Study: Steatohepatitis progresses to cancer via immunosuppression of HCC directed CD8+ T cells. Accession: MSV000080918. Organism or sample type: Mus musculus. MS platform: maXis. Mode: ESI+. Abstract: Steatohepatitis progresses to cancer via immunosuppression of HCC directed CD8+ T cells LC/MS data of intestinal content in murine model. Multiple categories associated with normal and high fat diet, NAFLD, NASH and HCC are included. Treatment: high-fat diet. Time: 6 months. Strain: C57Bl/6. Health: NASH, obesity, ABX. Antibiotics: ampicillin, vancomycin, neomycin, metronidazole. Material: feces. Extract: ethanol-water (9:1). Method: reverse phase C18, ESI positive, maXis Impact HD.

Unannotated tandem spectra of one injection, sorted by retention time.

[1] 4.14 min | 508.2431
strong (>30%): 126.0239 213.1229 218.1192 246.1124 387.2530 393.1802
medium (5-30%): 183.1874 494.2524 506.3092 508.2393

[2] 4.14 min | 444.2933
strong (>30%): 444.2936
medium (5-30%): 99.0850 116.0698 133.1010 135.0780 177.1410 282.1379 332.2031 426.1999 428.2175

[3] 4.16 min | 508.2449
strong (>30%): 126.0220 133.1033 218.1189 246.1095 393.1833 494.2490 505.2462 506.2397 508.2451
medium (5-30%): 387.2456

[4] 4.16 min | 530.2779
strong (>30%): 387.2544 512.2668
medium (5-30%): 126.0229 244.1280 388.2568 513.2682 514.2681 530.2775
weak (<5%): 315.2373 413.2218

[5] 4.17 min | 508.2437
strong (>30%): 126.0221 213.1272 218.1207 246.1125 323.2349 387.2573 393.1819 448.2471 466.2629 494.2516

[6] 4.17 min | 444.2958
strong (>30%): 442.1850 444.2975
medium (5-30%): 130.0551 143.0841 165.0934 203.0990 213.1216 265.1791 282.1526 442.0128

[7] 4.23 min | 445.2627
strong (>30%): 120.0815 172.1305 213.1237 227.1789 299.1493 385.2335 395.2932 413.3014 431.3115 443.2646

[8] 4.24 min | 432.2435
strong (>30%): 432.2446
medium (5-30%): 236.1303 289.1854 316.1541 335.1917 398.2368 416.2518
weak (<5%): 130.0471 173.1174 336.2003

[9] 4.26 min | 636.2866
strong (>30%): 502.2918 520.3090 536.2364 538.3239
medium (5-30%): 250.1105 536.2979 537.2429 554.3182 556.3346 633.8621

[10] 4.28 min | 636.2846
strong (>30%): 502.2939 520.3101 521.3134 536.2314 537.2401 554.3109
medium (5-30%): 500.2791 518.2173 518.2971 520.2420

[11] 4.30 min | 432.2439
strong (>30%): 432.2490
medium (5-30%): 139.1147 289.1926 293.2111 316.1587 335.1978 398.2345 416.2479 417.2534 430.3196

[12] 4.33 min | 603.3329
strong (>30%): 371.2477 486.2613 504.2749 603.3304
medium (5-30%): 144.0802 148.0053 183.1484 205.1003 274.1951 330.1506

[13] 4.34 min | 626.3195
strong (>30%): 227.1189 255.1151 283.1088 284.1075 493.2431 526.2582 608.3071
medium (5-30%): 183.1502 494.2457 511.2499

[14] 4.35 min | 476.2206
strong (>30%): 117.0371 213.1243 214.0904 361.1570
medium (5-30%): 116.0729 164.0392 186.0944 267.1766 462.2656 476.2231

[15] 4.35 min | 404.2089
strong (>30%): 130.0478
medium (5-30%): 99.0815 126.0208 164.0384 175.1484 203.1488 205.1287 221.1551 309.2112 402.2044

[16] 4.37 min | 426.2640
strong (>30%): 116.0706 123.0533 165.0927 182.1178 253.0843 255.0953 256.0877 283.2006 311.1955 409.2331

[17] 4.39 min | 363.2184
strong (>30%): 133.1006 287.0913 345.2003 363.2176
medium (5-30%): 167.0302 209.1534 343.1970 344.1560 348.1751 361.2019

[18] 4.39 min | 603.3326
strong (>30%): 144.0816 148.0050 183.1502 197.0821 371.2450 486.2673 504.2788 603.3293
medium (5-30%): 126.0215 274.1907

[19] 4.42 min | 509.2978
strong (>30%): 213.1240
medium (5-30%): 116.0707 126.0200 160.0417 214.1273 215.1401 223.1464 509.2978
weak (<5%): 462.2695 480.2686

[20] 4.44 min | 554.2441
strong (>30%): 554.2441
medium (5-30%): 462.2632 500.2148 518.2199 536.2356
weak (<5%): 498.2857 501.2231 516.2949 519.2299 537.2327

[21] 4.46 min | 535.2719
strong (>30%): 126.0228 148.0049 337.2532 462.2667 463.2689 480.2756 484.2468 500.2156 520.2702
medium (5-30%): 502.2590

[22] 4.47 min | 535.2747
strong (>30%): 126.0218 148.0046 410.2905 462.2671 463.2707 480.2774 484.2498 498.2883 516.2938 520.2701

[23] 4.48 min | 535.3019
strong (>30%): 535.3051
medium (5-30%): 126.0222 148.0043 410.2898 462.2663 463.2713 480.2781 500.2168 502.2599 520.2663

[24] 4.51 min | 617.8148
strong (>30%): 229.1564
medium (5-30%): 153.1007 462.2646 480.2738 498.2822 520.2358 520.2681 521.2708 538.2803 617.8118

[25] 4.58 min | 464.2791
strong (>30%): 462.2689 464.2847
medium (5-30%): 133.1013 147.1176 149.1343 177.1363 302.1416 333.2201 337.2554 351.2508

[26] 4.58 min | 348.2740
strong (>30%): 348.2725
medium (5-30%): 117.0373 212.1529 223.1121 231.1376 278.1324 294.2443 303.1905 313.2142 338.3582

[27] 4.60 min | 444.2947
strong (>30%): 444.2962
medium (5-30%): 95.0851 121.1013 143.0894 160.0408 187.1525 277.1194 416.7335 442.1863 442.2733

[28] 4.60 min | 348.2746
strong (>30%): 147.1161 348.2782
medium (5-30%): 97.1041 117.0699 123.1175 174.1019 252.1024 261.0988 331.2269 346.1869

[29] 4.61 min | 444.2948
strong (>30%): 444.2968
medium (5-30%): 109.1049 130.0530 146.0978 165.0902 182.1206 309.2037 411.2810 429.3003 442.1944

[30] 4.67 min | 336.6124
strong (>30%): 160.0429
medium (5-30%): 105.0340 106.0653 114.0360 174.0607 175.0852 191.0816 299.2445 321.0931 324.1361

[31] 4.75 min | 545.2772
strong (>30%): 429.3002
medium (5-30%): 411.2898 430.3019 431.3023
weak (<5%): 173.1308 253.1888 393.2777 412.2963 447.3070 542.2507

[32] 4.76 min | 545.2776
strong (>30%): 429.2986
medium (5-30%): 253.1929 393.2800 411.2921 412.2910 430.3033
weak (<5%): 122.0289 195.1124 431.2994 543.2956

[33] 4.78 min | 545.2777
strong (>30%): 429.2985 430.3035
medium (5-30%): 145.1011 393.2794 411.2895 431.3103 447.3094 526.2820 543.3497 545.2784

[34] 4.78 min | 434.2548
strong (>30%): 126.0224 295.2260 432.2444 434.2580
medium (5-30%): 275.2079 293.2079 296.2309 416.2464 417.3427 432.3282

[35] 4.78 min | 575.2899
strong (>30%): 213.1232
medium (5-30%): 120.0797 214.1248 217.1326 360.1922 363.1745 573.2672 573.3197
weak (<5%): 116.0719 215.1337

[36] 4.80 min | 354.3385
strong (>30%): 354.3370
medium (5-30%): 179.1060 200.2024 352.1190 352.2086
weak (<5%): 95.0848 129.1302 201.2063 237.1984 275.2014

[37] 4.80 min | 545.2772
strong (>30%): 429.3007 430.3040
medium (5-30%): 122.0285 173.1313 411.2852 412.2902 429.2128 431.3053 542.3508 543.3627

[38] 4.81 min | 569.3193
strong (>30%): 86.0957 355.1891 454.2540
medium (5-30%): 116.0714 160.0436 179.0312 295.1536 327.1913 455.2532 487.3081

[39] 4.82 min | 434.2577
strong (>30%): 146.0251 259.2077 277.2150 293.2141 295.2297 381.3098 416.2432 432.2442 434.2538
medium (5-30%): 432.3188

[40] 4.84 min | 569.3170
strong (>30%): 355.1848 454.2547
medium (5-30%): 86.0959 116.0689 299.0926 455.2551 469.2961 470.2958 545.2073 567.3144

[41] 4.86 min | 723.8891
strong (>30%): 229.1546 341.2162
medium (5-30%): 120.0794 213.1599 242.1495 374.1756 383.1930 454.2992 457.2432 617.3615

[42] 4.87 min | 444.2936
strong (>30%): 444.2959
medium (5-30%): 85.0319 122.0274 173.1330 204.0824 269.1935 349.2124 398.2331 426.2260 442.3108

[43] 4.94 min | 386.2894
strong (>30%): 384.2759 386.2865
medium (5-30%): 80.0557 85.0305 144.1068 147.1162 207.1767 208.1692 305.2011 360.6768

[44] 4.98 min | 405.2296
strong (>30%): 122.0277 130.0531 145.1057 149.0996 164.0381 241.1825 277.2120
medium (5-30%): 123.0817 125.0607 223.1703

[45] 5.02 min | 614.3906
strong (>30%): 257.1857 614.3896
medium (5-30%): 120.0818 218.1320 243.1143 245.1313 258.1930 538.2769 571.2694 611.3944

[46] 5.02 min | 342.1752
strong (>30%): 237.1311 342.1739
medium (5-30%): 81.0671 122.1071 152.1473 153.0399 175.1514 253.1219 277.1342 339.2054

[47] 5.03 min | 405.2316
strong (>30%): 95.0838 122.0285 141.0879 151.1103 164.0413 189.1102 259.2064 277.2169 291.1116
medium (5-30%): 99.0791

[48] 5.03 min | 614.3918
strong (>30%): 217.1337 257.1854 589.2562 614.3915
medium (5-30%): 86.0964 120.0832 245.1292 258.1857 462.2699 498.2902

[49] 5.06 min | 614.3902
strong (>30%): 148.0038 217.1336 245.1274 257.1876 434.1096 462.2721 520.2650 614.3939
medium (5-30%): 502.2790 589.2744

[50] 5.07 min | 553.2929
strong (>30%): 553.2948
medium (5-30%): 85.0277 130.0519 144.1017 426.3226 551.3386
weak (<5%): 126.0242 145.1028 520.3231 551.2756

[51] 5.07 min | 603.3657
strong (>30%): 299.1377 603.3673
medium (5-30%): 122.0302 271.1443 285.1191 300.1454 303.1275 508.3570 601.2700 601.3281

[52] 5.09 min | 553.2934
strong (>30%): 551.3330 553.2948
medium (5-30%): 457.3355 551.2295 551.2686
weak (<5%): 95.0854 145.1028 321.2408 389.2604 550.3334

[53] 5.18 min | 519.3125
strong (>30%): 447.2878 519.3125
medium (5-30%): 162.1146 448.2938 500.3358 501.2955 502.2966 516.2658 517.3159 517.3831

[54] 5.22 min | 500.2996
strong (>30%): 462.2689 464.2821
medium (5-30%): 126.0240 131.0688 208.0664 337.2542 465.2822 479.2020 480.2728 482.2799

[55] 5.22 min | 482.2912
strong (>30%): 126.0239 464.2843
medium (5-30%): 277.2166 330.2044 347.2336 419.2641 462.2543 465.2891 479.2763 480.2717

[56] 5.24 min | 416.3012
strong (>30%): 416.2974
medium (5-30%): 122.0272 135.1142 177.1637 244.1365 279.2339 318.6900 325.1984 414.2285 414.3127

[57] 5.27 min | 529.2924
strong (>30%): 529.2961
medium (5-30%): 130.0485 144.1008 203.1482 221.1320 307.1911 411.2932 412.2875 526.2136 526.2863

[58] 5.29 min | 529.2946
strong (>30%): 529.2915
medium (5-30%): 121.1031 307.1895 393.2787 411.2589 411.2923 429.2923 526.2218 526.3132 527.1523

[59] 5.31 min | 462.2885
strong (>30%): 201.1512 321.2421 426.2554 444.2759 445.2831 460.2720 460.2888
medium (5-30%): 122.0244 213.1285 359.2723

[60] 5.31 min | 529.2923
strong (>30%): 429.2984 529.2978
medium (5-30%): 267.1770 307.1900 411.2827 412.2916 526.2435 526.3024 527.2454 527.3175

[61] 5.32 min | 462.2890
strong (>30%): 137.0974 201.1486 426.2629 444.2763 460.2744
medium (5-30%): 175.1143 321.2442 344.1979 381.2654 445.2790

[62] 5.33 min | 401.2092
strong (>30%): 222.1850 280.1712 308.1681 383.2018 401.2055
medium (5-30%): 131.0850 145.0595 157.1058 239.1525 384.2054

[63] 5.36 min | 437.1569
strong (>30%): 160.0433
medium (5-30%): 106.0646 118.0660 175.0859 201.0673 208.1231 333.0944 381.1627 435.2374 437.1578

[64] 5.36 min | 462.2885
strong (>30%): 191.1429 239.1640 245.1633 321.2449 426.2717 444.2746 445.2834 460.2805 460.3655
medium (5-30%): 443.2661

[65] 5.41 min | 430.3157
strong (>30%): 430.3130
medium (5-30%): 81.0687 144.1063 191.1801 428.2215 428.3044
weak (<5%): 85.0266 209.1917 294.2491 397.3109

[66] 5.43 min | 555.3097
strong (>30%): 555.3105
medium (5-30%): 553.2940
weak (<5%): 85.0272 119.0879 130.0480 144.1012 189.1640 333.2047 426.2702 552.3182

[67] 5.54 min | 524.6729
strong (>30%): 160.0432 524.6714
medium (5-30%): 106.0650 114.0373 122.0274 201.0688 208.1092 333.0904 488.3141 506.3282

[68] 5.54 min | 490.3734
strong (>30%): 490.3715
medium (5-30%): 85.0278 126.0217 249.1786 316.8867 339.2572 470.2409 472.2762 487.2865 488.3469

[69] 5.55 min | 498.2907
strong (>30%): 144.0988 199.1458 383.2919 424.3005 462.2715 463.2632 495.2771 496.2312
medium (5-30%): 322.2738 496.2993

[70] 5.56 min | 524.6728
strong (>30%): 160.0442 333.0912 524.6743
medium (5-30%): 114.0366 122.0290 201.0669 213.0661 259.0671 411.2942 413.3032

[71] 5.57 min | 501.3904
strong (>30%): 501.3903
medium (5-30%): 126.0222 157.0538 322.2721 338.2774 340.2809 383.2888 439.3266 463.2763 499.2827

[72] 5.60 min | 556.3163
strong (>30%): 455.3089 502.3016 556.3152
medium (5-30%): 133.1015 163.1528 333.2079 454.3007 456.3329 520.2905 553.2754

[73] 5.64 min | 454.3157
strong (>30%): 454.3171
medium (5-30%): 121.1024 125.0994 144.1040 147.1150 173.1304 183.1120 275.2000 452.2025 452.2551

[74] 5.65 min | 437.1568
strong (>30%): 160.0426
medium (5-30%): 106.0659 161.0488 173.0720 175.0870 215.0796 259.0712 333.0898 382.1920 437.1537

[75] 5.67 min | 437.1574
strong (>30%): 160.0445
medium (5-30%): 106.0664 162.0388 175.0899 192.1151 201.0640 259.0675 333.0908 382.1843 437.1609

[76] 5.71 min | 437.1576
strong (>30%): 106.0641 160.0429
medium (5-30%): 147.0935 162.0396 173.0702 201.0643 241.0592 287.0883 333.0910 437.1625

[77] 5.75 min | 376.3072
strong (>30%): 376.3041
medium (5-30%): 193.1642 208.9922 294.2401 310.2717 322.2740 340.2834 357.3075 358.2897 359.3021

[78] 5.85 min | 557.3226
strong (>30%): 555.3176 557.3276
medium (5-30%): 81.0708 130.0521 235.1297 246.1506 335.2238 456.3216 457.3246 554.2454

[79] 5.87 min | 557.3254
strong (>30%): 555.3123 557.3246
medium (5-30%): 85.0277 126.0219 144.1012 246.1516 335.2180 456.3137 554.2499 555.2645

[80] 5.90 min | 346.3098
strong (>30%): 346.3103
medium (5-30%): 91.0552 199.1425 254.2495 255.2528 344.2747
weak (<5%): 119.0884 124.1175 213.1670 248.1029

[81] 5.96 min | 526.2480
strong (>30%): 197.0814 526.2466
medium (5-30%): 123.1162 126.0222 198.0816 235.1000 237.1124 276.1244 401.2367 508.2370

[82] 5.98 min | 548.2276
strong (>30%): 423.2155 548.2306
medium (5-30%): 148.0071 211.0746 301.1389 327.1247 502.1723 545.3091 546.3163 546.3561

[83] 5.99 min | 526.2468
strong (>30%): 197.0817 526.2476
medium (5-30%): 123.1163 151.1102 198.0847 245.1229 263.1273 276.1247 401.2274 506.3293

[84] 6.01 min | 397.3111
strong (>30%): 397.3145
medium (5-30%): 107.0858 121.1000 131.0823 133.1018 147.1161 158.1083 159.1147 395.2199 395.2979

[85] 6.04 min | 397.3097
strong (>30%): 397.3043
medium (5-30%): 97.9372 107.0863 135.1158 147.1190 209.1535 259.0945 395.2113 395.2435 395.2857

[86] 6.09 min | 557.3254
strong (>30%): 557.3254
medium (5-30%): 85.0301 126.0206 144.1029 335.2286
weak (<5%): 125.0623 213.1681 315.1906 364.2972 555.3083

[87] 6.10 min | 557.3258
strong (>30%): 557.3269
medium (5-30%): 85.0275 130.0882 136.1227 141.0125 144.1033 189.1674 276.1219 554.2529 554.3105

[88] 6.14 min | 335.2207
strong (>30%): 85.0655 105.0703 143.0594 151.1091 180.0538 240.1947 254.1363 284.1223 316.2291 326.1434

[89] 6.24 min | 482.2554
strong (>30%): 162.0220 180.0335 303.2307 461.1901
medium (5-30%): 279.2336 462.1995 464.2864 465.2861 479.1983 480.2398

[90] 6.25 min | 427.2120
strong (>30%): 329.2471 347.2593 427.2097
medium (5-30%): 223.1294 263.1645 279.2318 345.2356 348.2596 363.2542 425.3175

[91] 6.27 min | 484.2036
strong (>30%): 461.1858
medium (5-30%): 351.1819 369.1956 379.1114 379.2168 397.2295 443.1786 462.1914 479.1954 482.2574

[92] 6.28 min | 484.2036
strong (>30%): 461.1884
medium (5-30%): 247.0842 251.0973 351.1817 379.1126 379.2169 397.2285 443.1805 462.1973 479.1941

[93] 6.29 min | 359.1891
strong (>30%): 121.1009 359.1892
medium (5-30%): 125.0954 265.2578 277.2055 307.1595 316.1606 331.1915 357.2042 357.2838

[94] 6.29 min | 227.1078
strong (>30%): 227.1105
medium (5-30%): 121.0620 129.0685 149.1346 165.0812 166.0679 167.0854 176.0230 209.1975 212.0818

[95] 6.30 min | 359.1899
strong (>30%): 277.2154 359.1892
medium (5-30%): 85.0623 95.0516 123.1176 139.1109 159.1172 161.1303 334.1757 357.2366

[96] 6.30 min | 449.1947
strong (>30%): 449.1945
medium (5-30%): 125.9380 202.1518 275.1626 297.0748 446.2899
weak (<5%): 385.2233 428.2825 430.2843 447.2755

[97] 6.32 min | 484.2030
strong (>30%): 461.1886
medium (5-30%): 333.1727 369.1919 379.1089 379.2155 397.2295 462.1951 464.2845 479.1996 482.3453

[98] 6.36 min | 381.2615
strong (>30%): 159.0823 299.1466 381.2638
medium (5-30%): 224.1380 228.0487 240.1862 278.9999 332.1408 379.2103 379.2882

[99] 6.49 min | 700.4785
strong (>30%): 268.2642 286.2744
medium (5-30%): 269.2697 287.2782 700.4795
weak (<5%): 238.2530 250.2557 288.2815 415.2124 437.1867

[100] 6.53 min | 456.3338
strong (>30%): 456.3325
medium (5-30%): 85.0308 213.1587 232.1160 295.2303 422.2953 438.2249 454.1658 454.2703 454.3508
